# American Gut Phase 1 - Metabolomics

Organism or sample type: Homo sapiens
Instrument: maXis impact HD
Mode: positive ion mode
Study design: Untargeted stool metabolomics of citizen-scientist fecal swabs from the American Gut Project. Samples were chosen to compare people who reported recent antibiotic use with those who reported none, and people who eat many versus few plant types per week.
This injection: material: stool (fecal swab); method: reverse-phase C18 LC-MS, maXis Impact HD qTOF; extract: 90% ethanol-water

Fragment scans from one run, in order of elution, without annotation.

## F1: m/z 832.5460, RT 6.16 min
strong (>30%): 227.1995 832.5466
medium (5-30%): 87.0424 89.0590 133.0845 177.1100 228.2038 247.2044 291.2316 824.5306
weak (<5%): 134.0881 221.1357 451.2267 817.5542

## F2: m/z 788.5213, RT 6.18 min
strong (>30%): 227.1996
medium (5-30%): 89.0592 133.0846 177.1107 228.2030 247.2043 788.5219
weak (<5%): 87.0430 121.0636 291.2304 773.5229

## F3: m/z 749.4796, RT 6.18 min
strong (>30%): 227.1995 746.5265 746.9715 747.4735
medium (5-30%): 89.0590 121.0642 133.0845 177.1107 221.1365 228.2031 247.2050 291.2315 747.5257 747.9762

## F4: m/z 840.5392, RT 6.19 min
strong (>30%): 840.5394
medium (5-30%): 227.2004 228.2021 836.5865 837.5067
weak (<5%): 89.0593 133.0853 229.2065 639.3568 837.5917 838.0023 838.5089 839.0238

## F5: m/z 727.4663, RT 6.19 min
strong (>30%): 227.1998
medium (5-30%): 89.0592 133.0851 177.1113 228.2035 724.9606 725.4595
weak (<5%): 87.0432 221.1368 247.2044 265.1638 291.2323 359.2803 725.9622

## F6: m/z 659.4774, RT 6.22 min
strong (>30%): 227.1996
medium (5-30%): 89.0590 133.0847 228.2031 641.4477 659.4773
weak (<5%): 177.1112 642.4506

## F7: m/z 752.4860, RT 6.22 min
strong (>30%): 752.4863
weak (<5%): 89.0589 133.0837 177.1117 221.1357 227.2002 228.2015 229.2064 551.3041 748.5333 749.4578 749.5346 749.9505

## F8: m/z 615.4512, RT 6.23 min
strong (>30%): 227.1998
medium (5-30%): 133.0849 228.2032 597.4212 598.4233 615.4510
weak (<5%): 89.0592 177.1113

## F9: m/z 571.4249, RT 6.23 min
strong (>30%): 227.1998
medium (5-30%): 228.2033 553.3944 571.4243
weak (<5%): 89.0591 133.0855 554.3984

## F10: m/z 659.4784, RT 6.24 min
strong (>30%): 227.1999
medium (5-30%): 89.0591 133.0851 228.2032 641.4480 659.4779
weak (<5%): 177.1107 642.4516

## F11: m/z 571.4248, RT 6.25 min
strong (>30%): 227.1999
medium (5-30%): 228.2033 553.3948 554.3991 571.4243
weak (<5%): 89.0591 133.0849 177.1117

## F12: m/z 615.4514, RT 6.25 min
strong (>30%): 227.1998
medium (5-30%): 133.0850 228.2034 597.4219 615.4512
weak (<5%): 89.0593 177.1111 598.4249

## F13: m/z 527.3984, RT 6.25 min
strong (>30%): 227.1998
medium (5-30%): 228.2033 509.3689
weak (<5%): 89.0590 133.0849 177.1112 510.3722 527.3976

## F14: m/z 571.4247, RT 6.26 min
strong (>30%): 227.1998
medium (5-30%): 228.2031 553.3950 554.3978 571.4241
weak (<5%): 89.0592 133.0849 177.1115

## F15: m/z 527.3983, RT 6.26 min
strong (>30%): 227.1996
medium (5-30%): 228.2030 509.3686
weak (<5%): 89.0591 133.0847 510.3712 527.3992

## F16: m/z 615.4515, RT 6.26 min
strong (>30%): 227.1999
medium (5-30%): 89.0591 133.0850 228.2029 597.4209 615.4510
weak (<5%): 177.1106 598.4246

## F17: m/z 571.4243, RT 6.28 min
strong (>30%): 227.1996
medium (5-30%): 228.2032 553.3941 554.3970 571.4234
weak (<5%): 89.0592 133.0849

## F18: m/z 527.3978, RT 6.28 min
strong (>30%): 227.1996
medium (5-30%): 228.2032 509.3684
weak (<5%): 89.0593 133.0850 510.3715 527.3977

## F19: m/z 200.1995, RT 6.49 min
strong (>30%): 200.1981
medium (5-30%): 86.0957 97.0984 134.0741 138.0928 140.1358 163.1432 176.0127 182.1632

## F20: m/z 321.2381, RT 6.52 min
strong (>30%): 321.2387
medium (5-30%): 107.0838 111.0814 156.8425 200.1588 289.1919 319.2309 319.2529
weak (<5%): 114.0615 135.0801 149.0986 263.1945 267.2518 319.1990

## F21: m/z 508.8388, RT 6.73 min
strong (>30%): 255.2307
medium (5-30%): 89.0590 133.0851 177.1114 256.2359 500.3264 507.2916
weak (<5%): 210.1180 211.2070 221.1366 227.1989 497.8459 500.8273 508.8382

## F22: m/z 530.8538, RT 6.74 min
strong (>30%): 255.2310
medium (5-30%): 89.0585 131.0682 133.0845 177.1111 231.2121 232.1302 256.2346 520.3591 529.2985 530.8585
weak (<5%): 221.1361 421.2355 528.8738

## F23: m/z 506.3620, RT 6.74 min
strong (>30%): 255.2303
medium (5-30%): 89.0582 133.0838 211.2055 256.2352
weak (<5%): 85.1015 95.0877 177.1115 210.1145 227.1988 232.1221 307.2597 377.2166 497.8636

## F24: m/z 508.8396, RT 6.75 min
strong (>30%): 255.2319
medium (5-30%): 89.0583 133.0848 256.2343 507.2966
weak (<5%): 87.0424 131.0700 177.1128 227.1980 497.8470 500.3369 500.8260 508.8357

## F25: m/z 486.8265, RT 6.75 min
strong (>30%): 255.2308
medium (5-30%): 89.0591 133.0838 256.2322
weak (<5%): 177.1100 211.2063 478.3207 485.3043

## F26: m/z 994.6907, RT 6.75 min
strong (>30%): 255.2317 994.6923
medium (5-30%): 89.0590 133.0872 177.1105 256.2332
weak (<5%): 131.0694 175.1451 221.1339 755.3953 935.4631 977.6569 991.5237 992.5475

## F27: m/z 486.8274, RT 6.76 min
strong (>30%): 255.2316
medium (5-30%): 89.0597 133.0852 211.2016 256.2321 485.3103
weak (<5%): 85.1004 177.1077 188.1051 293.7076 298.1694 373.2072 475.8362 486.8224

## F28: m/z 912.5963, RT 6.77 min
strong (>30%): 912.5964
medium (5-30%): 255.2321 256.2338 908.6439
weak (<5%): 89.0600 133.0851 134.0875 177.1178 257.2362 549.3186 909.4483 909.6453 910.4429

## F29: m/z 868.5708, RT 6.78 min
strong (>30%): 868.5709
medium (5-30%): 255.2309 256.2361 864.6108
weak (<5%): 89.0585 133.0840 177.1112 257.2383 639.3612 865.6263

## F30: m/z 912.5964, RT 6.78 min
strong (>30%): 912.5956
medium (5-30%): 255.2311 256.2360 908.6415 909.4496
weak (<5%): 89.0595 133.0846 257.2351 683.3852 891.6093 909.5493 909.6488 910.4614 910.6176

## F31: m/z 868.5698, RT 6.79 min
strong (>30%): 868.5710
medium (5-30%): 255.2301 256.2340 864.6191
weak (<5%): 89.0584 133.0851 257.2376 639.3554 847.5832 865.6158

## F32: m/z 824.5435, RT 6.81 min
strong (>30%): 824.5441
medium (5-30%): 255.2318 256.2345 820.5878
weak (<5%): 257.2375 595.3295 821.5927

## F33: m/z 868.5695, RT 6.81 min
strong (>30%): 868.5687
medium (5-30%): 255.2314 256.2342 864.6240
weak (<5%): 133.0833 257.2379 639.3615 865.6104 866.6232

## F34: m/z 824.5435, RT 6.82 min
strong (>30%): 824.5439
medium (5-30%): 255.2314 256.2336 820.5905
weak (<5%): 89.0585 257.2365 595.3292 821.5976

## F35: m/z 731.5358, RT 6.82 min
strong (>30%): 255.2310
medium (5-30%): 133.0846 256.2342 713.5072 731.5350
weak (<5%): 89.0590 177.1117

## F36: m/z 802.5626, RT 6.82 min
strong (>30%): 255.2309
medium (5-30%): 89.0592 133.0842 256.2355 802.5662
weak (<5%): 177.1120 221.1372 257.2367 387.3086

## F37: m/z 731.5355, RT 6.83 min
strong (>30%): 255.2310
medium (5-30%): 133.0845 256.2343 713.5051 731.5352
weak (<5%): 89.0588 177.1112 714.5071

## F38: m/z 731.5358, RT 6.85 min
strong (>30%): 255.2311
medium (5-30%): 133.0851 256.2343 713.5053 731.5359
weak (<5%): 89.0590 177.1113 714.5088

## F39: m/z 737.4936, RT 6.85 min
strong (>30%): 735.4875
medium (5-30%): 737.4948

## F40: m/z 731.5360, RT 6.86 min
strong (>30%): 255.2313
medium (5-30%): 89.0592 133.0849 256.2352 713.5056 731.5361
weak (<5%): 714.5095

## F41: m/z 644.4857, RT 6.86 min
strong (>30%): 255.2312 642.4799
medium (5-30%): 256.2348 625.4519
weak (<5%): 89.0589 133.0852 626.4573 644.4861

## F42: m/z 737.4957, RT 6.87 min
strong (>30%): 735.4882
medium (5-30%): 737.4946

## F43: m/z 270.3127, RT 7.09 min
strong (>30%): 270.3136
medium (5-30%): 255.0860

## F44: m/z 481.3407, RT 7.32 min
strong (>30%): 283.2630
medium (5-30%): 89.0596 133.0831 177.1115 284.2674 479.3363
weak (<5%): 87.0438 90.0569 199.1244 199.1718 239.2387 269.2456 346.2293 353.2196

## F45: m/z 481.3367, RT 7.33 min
strong (>30%): 283.2624
medium (5-30%): 89.0595 133.0847 155.0971 177.1119 284.2644 479.3307
weak (<5%): 80.0538 95.0824 102.0654 146.0952 175.0914 221.1364 239.2421

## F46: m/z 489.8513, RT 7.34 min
strong (>30%): 283.2617
medium (5-30%): 89.0584 95.0832 171.1412 177.1100 221.1404 283.2115 284.2642
weak (<5%): 83.0840 87.0427 133.0868 137.1321 239.2389 355.2633

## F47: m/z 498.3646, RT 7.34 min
strong (>30%): 283.2619
medium (5-30%): 89.0598 133.0846 177.1144 284.2651 492.3369
weak (<5%): 83.0838 95.0856 97.0978 221.1379 479.3975 490.3509 496.3932 496.4157

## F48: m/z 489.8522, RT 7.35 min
strong (>30%): 283.2620
medium (5-30%): 89.0583 133.0844 177.1131 239.2346 284.2652 488.3014
weak (<5%): 85.1014 95.0846 171.1394 188.1033 255.2295 333.1879 351.2899

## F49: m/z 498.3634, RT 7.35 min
strong (>30%): 283.2621
medium (5-30%): 89.0605 133.0849 284.2647
weak (<5%): 85.0981 95.0875 109.1019 149.1310 188.1060 239.2377 329.2325 333.1912 492.3299 496.3067

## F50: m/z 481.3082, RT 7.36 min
strong (>30%): 283.2621 481.3073
medium (5-30%): 89.0583 133.0854 177.1102 239.2361 284.2674
weak (<5%): 131.0706 178.1153 188.1006 221.1382 285.2652 478.2974 479.3341

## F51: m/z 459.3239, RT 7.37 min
strong (>30%): 283.2635
medium (5-30%): 89.0594 133.0845 177.1108 284.2651 457.3509
weak (<5%): 102.0673 155.1003 221.1402 239.2324 285.2657

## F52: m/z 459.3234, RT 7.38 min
strong (>30%): 283.2614
medium (5-30%): 89.0590 133.0850 221.1368 284.2657 457.3496
weak (<5%): 87.0427 95.0847 109.1016 155.0983 177.1104 239.2346 456.7899

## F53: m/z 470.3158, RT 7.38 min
strong (>30%): 283.2632
medium (5-30%): 89.0591 133.0855 239.2349 284.2660 377.2135 470.3209
weak (<5%): 82.0803 151.1507 159.0991 177.1083 232.1350 282.2823 467.5425

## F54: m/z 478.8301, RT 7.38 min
strong (>30%): 283.2619
medium (5-30%): 89.0591 133.0855 239.2336 284.2697
weak (<5%): 96.0933 134.0947 166.0860 175.0944 188.1013 283.2145 285.2693 329.2369 359.1593

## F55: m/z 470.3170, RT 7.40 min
strong (>30%): 283.2634
medium (5-30%): 83.0900 89.0613 123.1149 133.0849 166.0920 177.1226 228.1550 239.2333 284.2652 285.2706 322.3063 467.5350 467.7960

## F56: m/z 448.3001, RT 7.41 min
strong (>30%): 283.2633
medium (5-30%): 89.0592 95.0909 98.9835 168.1069 177.1121 183.1726 232.1269 239.2292 284.2619 313.2718 369.3004 445.2675
weak (<5%): 195.1188

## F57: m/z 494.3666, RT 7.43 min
strong (>30%): 89.0581 255.2328
medium (5-30%): 80.0554 102.0676 133.0848 146.0938 147.0655 155.1004 177.1119 254.1466 283.2653 299.2545 309.2839 415.2435

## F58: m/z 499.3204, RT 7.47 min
strong (>30%): 499.3223
medium (5-30%): 89.0583 109.0966 309.2820 497.3433
weak (<5%): 127.1004 133.0385 149.0951 149.1343 174.1190 207.2068 221.1471 234.1373 242.1537

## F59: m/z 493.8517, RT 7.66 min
strong (>30%): 283.2625
medium (5-30%): 89.0588 133.0844 284.2644 477.3817
weak (<5%): 155.0976 177.1147 310.2785 478.3828 483.3674

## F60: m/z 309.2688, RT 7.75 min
strong (>30%): 83.0861 99.0451 128.1034 162.1297 167.1792 203.1134 255.0641 275.2717 276.8697

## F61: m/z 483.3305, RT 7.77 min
strong (>30%): 481.3501
medium (5-30%): 483.3250
weak (<5%): 481.2845

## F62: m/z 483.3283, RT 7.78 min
strong (>30%): 481.3487
medium (5-30%): 483.3316
weak (<5%): 253.0909 323.2914 392.6862 481.2762

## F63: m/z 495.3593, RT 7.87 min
strong (>30%): 311.2941
medium (5-30%): 89.0597 131.0695 133.0867 168.1118 171.1373 177.1144 199.1704 221.1391 227.1982 312.2962
weak (<5%): 285.2666 297.2775 304.2231

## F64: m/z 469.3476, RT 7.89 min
strong (>30%): 469.3498
medium (5-30%): 95.0853 125.1342 227.2069 241.1418 247.2375 309.8768 349.3093 358.1522 418.3965 420.9472 423.3359 424.3430 466.5420

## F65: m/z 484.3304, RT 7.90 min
strong (>30%): 311.2932
medium (5-30%): 85.0983 89.0582 166.0908 267.2637 312.3005 481.3456
weak (<5%): 95.0850 133.0819 227.1979 250.8776 311.2323 340.2206 351.6961

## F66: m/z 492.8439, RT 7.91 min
strong (>30%): 311.2944
medium (5-30%): 89.0580 133.0846 177.1117 221.1355 312.2966
weak (<5%): 81.0711 87.0447 134.0891 171.1380 175.0949 199.1213 265.1682 297.2789

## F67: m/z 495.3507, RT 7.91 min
strong (>30%): 311.2931
medium (5-30%): 89.0585 133.0847 177.1115 312.2978
weak (<5%): 87.0439 95.0884 124.0810 155.0983 267.2652 311.2295 362.2317 484.3249 484.8304

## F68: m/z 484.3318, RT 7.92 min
strong (>30%): 311.2939
medium (5-30%): 89.0584 95.0839 131.0662 166.0933 177.1041 227.1996 267.2701 312.2946 481.3557
weak (<5%): 85.0995 133.0867 188.1029 268.2673

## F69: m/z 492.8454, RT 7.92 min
strong (>30%): 311.2948
medium (5-30%): 89.0588 133.0844 177.1099 265.1610 312.2963
weak (<5%): 107.0666 109.0986 171.1364 221.1245 267.2664 297.2815 313.3010 484.8315

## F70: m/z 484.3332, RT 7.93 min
strong (>30%): 311.2947
medium (5-30%): 89.0575 133.0891 267.2714 312.2988 464.4017 481.3549
weak (<5%): 95.0802 166.0888 177.1112 210.1163 221.1362 465.4118 481.3033

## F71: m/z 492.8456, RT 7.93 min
strong (>30%): 311.2936
medium (5-30%): 89.0607 133.0875 312.2968
weak (<5%): 109.1004 124.0793 177.1091 221.1321 227.1984 268.2561 297.2786 313.2984 353.2119 484.3395

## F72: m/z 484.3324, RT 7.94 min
strong (>30%): 311.2944 312.2975
medium (5-30%): 89.0595 109.0997 133.0834 144.0767 232.1274 267.2679 377.2164 464.4051
weak (<5%): 173.1506 177.1094 481.3543 482.3629

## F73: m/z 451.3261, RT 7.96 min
strong (>30%): 133.0857 311.2931 312.2970
medium (5-30%): 89.0591 175.0925 177.1112 183.1744 219.1254 267.2653
weak (<5%): 124.1156 155.0978 188.1864 227.1945 448.2890

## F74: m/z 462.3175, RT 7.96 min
strong (>30%): 311.2941 312.2958
medium (5-30%): 89.0613 90.0687 117.0712 128.1240 133.0738 144.0772 151.1495 177.1174 221.1342 267.2718 268.2693 309.2753

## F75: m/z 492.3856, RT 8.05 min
strong (>30%): 311.2932 312.2958
medium (5-30%): 83.0859 120.0741 174.1070 185.1389 283.2398 429.3680
weak (<5%): 80.0297 103.0384 209.1062 213.1637 305.2961 313.3019

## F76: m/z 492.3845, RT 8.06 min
strong (>30%): 311.2938
medium (5-30%): 209.1014 312.2965 457.3639
weak (<5%): 87.0444 89.0572 104.0419 129.0695 163.1065 166.0894 171.1302 242.2805 284.2676 475.3751

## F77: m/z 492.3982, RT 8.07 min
strong (>30%): 311.2923
medium (5-30%): 87.0415 163.0932 163.1534 244.0366 255.9700 270.9194 283.2621 311.2538 312.2998 353.8871 355.3221 457.3544 492.3951

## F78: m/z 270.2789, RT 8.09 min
strong (>30%): 270.2792
weak (<5%): 266.8961

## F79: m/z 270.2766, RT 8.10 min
strong (>30%): 270.2785
weak (<5%): 83.0832 85.1003 195.1010 229.9217 244.8976 253.2726 254.0568

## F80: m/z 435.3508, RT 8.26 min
strong (>30%): 98.9837 311.2922
medium (5-30%): 100.9895 137.0766 166.9842 267.0938 267.2677 274.7964 281.0974 311.2348 312.3007 408.9182 411.2698
weak (<5%): 155.0850

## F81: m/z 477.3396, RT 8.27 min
strong (>30%): 311.2930
medium (5-30%): 89.0586 98.9812 107.0712 133.0857 157.1053 207.0861 299.0086 312.2986 336.2014 421.2474 435.3792 461.4129 474.4120

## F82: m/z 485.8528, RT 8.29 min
strong (>30%): 483.3666
medium (5-30%): 177.1099 179.7962 341.3424 351.3126 477.8391
weak (<5%): 81.0678 124.0731 166.0883 175.0966 197.2250 199.0971 346.2530 483.1748

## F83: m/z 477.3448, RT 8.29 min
strong (>30%): 311.2949
medium (5-30%): 97.1007 98.9831 111.0752 219.0988 221.2333 227.2000 277.1727 301.2922 311.1750 312.3056 351.1973 370.3172 461.3918

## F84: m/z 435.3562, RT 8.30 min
strong (>30%): 98.9828
medium (5-30%): 116.9899 181.0952 197.0145 228.9989 311.2937 312.3049 433.3227
weak (<5%): 198.9956 214.9855 236.1539 267.1670 317.3116 433.2706

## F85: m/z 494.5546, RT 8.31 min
strong (>30%): 89.0576 98.9833 111.1119 113.0902 117.0907 149.1338 171.1395 175.1335 177.1042 227.1681 227.2017 267.1665 406.0854 435.3403

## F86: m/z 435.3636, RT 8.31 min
strong (>30%): 98.9832
medium (5-30%): 83.0850 116.9889 260.2092 267.1729 311.2939 433.2890 435.3678
weak (<5%): 125.1283 135.1141 197.0142 198.9948 239.1583 415.4090

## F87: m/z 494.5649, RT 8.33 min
strong (>30%): 494.5648
medium (5-30%): 98.9851 113.1333 117.0968 137.1295 184.1812 198.0699 227.2014 255.2310 267.1782 312.3088 435.3657 491.4417 492.7832

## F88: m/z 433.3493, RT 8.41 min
strong (>30%): 98.9833
medium (5-30%): 119.0829 133.0823 165.0524 182.9962 191.1006 192.1176 199.0049 223.2286 257.2293 267.1700 278.1694 387.8744 415.2299

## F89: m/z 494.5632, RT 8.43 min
strong (>30%): 98.9831 494.5637
medium (5-30%): 85.0999 97.0990 311.2905 326.3086 343.3370 381.3243 407.2986 415.8122 433.3224 453.3217 486.5945
weak (<5%): 468.9213

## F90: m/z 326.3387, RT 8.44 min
strong (>30%): 284.2916 285.2972 326.3411
medium (5-30%): 131.0843 173.1350 198.1916 267.1927 284.2434 286.3120 291.2028 308.2081
weak (<5%): 159.1207 201.1569 324.7836

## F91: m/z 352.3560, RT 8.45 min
strong (>30%): 352.3512
medium (5-30%): 88.0763 98.9946 125.1298 227.1927 237.1104 265.2211 335.2759 350.1864 350.6815
